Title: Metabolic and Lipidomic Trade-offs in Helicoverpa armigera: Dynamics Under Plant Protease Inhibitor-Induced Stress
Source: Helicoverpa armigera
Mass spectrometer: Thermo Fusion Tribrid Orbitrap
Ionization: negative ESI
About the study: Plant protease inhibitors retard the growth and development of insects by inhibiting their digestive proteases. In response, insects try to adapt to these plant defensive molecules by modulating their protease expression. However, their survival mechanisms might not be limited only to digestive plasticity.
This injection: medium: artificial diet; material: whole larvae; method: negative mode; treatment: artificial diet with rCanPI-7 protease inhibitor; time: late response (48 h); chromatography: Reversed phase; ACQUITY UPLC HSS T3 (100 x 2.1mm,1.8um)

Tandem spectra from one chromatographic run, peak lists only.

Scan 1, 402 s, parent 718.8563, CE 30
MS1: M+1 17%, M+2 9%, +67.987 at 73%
#mz | I
148.807 | 19.0
148.815 | 32.2
148.823 | 34.4
148.831 | 66.9
148.839 | 42.3
148.847 | 31.4
148.855 | 24.0
148.862 | 12.5
174.956 | 81.5
177.021 | 12.5
242.944 | 100.0
247.934 | 13.3
260.806 | 12.6
310.931 | 33.4
326.190 | 12.1
405.144 | 12.2
413.695 | 13.4
637.768 | 15.0

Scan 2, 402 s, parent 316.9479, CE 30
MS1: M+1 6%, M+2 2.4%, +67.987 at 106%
#mz | I
112.985 | 100.0

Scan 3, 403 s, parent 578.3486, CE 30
#mz | I
75.986 | 37.7
142.031 | 40.7
193.918 | 39.9
277.123 | 100.0
364.655 | 44.6
374.414 | 38.3

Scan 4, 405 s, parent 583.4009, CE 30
#mz | I
82.998 | 4.1
124.057 | 4.7
129.947 | 4.3
155.818 | 3.8
174.956 | 85.5
204.801 | 4.2
242.944 | 45.7
286.085 | 34.0
419.355 | 7.1
556.983 | 4.8
583.401 | 100.0

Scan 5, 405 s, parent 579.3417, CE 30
#mz | I
82.107 | 8.1
96.046 | 8.3
99.881 | 7.7
102.957 | 100.0
112.985 | 34.3
170.944 | 18.9
180.973 | 14.4
218.751 | 9.7
238.932 | 45.6
277.123 | 29.1
373.979 | 9.4
465.304 | 21.1

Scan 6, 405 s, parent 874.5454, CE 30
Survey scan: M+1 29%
#mz | I
118.985 | 16.7
148.813 | 26.2
148.820 | 45.3
148.828 | 62.6
148.837 | 71.4
148.845 | 44.8
148.853 | 27.4
148.861 | 24.9
148.868 | 17.0
163.987 | 17.2
279.233 | 74.9
291.197 | 19.4
395.321 | 19.9
465.305 | 27.8
466.308 | 100.0
534.297 | 35.0
600.983 | 19.5
623.134 | 17.0

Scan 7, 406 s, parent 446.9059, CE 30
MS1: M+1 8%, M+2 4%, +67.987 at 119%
#mz | I
174.956 | 100.0
242.944 | 9.4

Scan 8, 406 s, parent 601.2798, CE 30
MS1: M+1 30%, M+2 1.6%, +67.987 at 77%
#mz | I
465.305 | 100.0
533.292 | 5.2

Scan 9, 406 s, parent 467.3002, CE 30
#mz | I
96.960 | 8.9
98.956 | 9.3
109.021 | 1.1
157.926 | 1.0
171.818 | 1.0
287.814 | 1.0
308.870 | 1.0
321.712 | 1.1
362.988 | 1.1
467.306 | 100.0

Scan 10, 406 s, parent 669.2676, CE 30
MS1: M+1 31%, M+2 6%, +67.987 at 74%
#mz | I
126.905 | 6.5
465.305 | 100.0
533.291 | 8.0

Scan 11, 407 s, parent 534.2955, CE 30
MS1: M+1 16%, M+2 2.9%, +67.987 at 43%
#mz | I
96.960 | 4.0
466.308 | 100.0

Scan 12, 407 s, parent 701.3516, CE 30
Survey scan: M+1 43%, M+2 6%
#mz | I
100.934 | 100.0
158.976 | 61.8
237.106 | 7.8
339.845 | 8.0
495.601 | 8.6
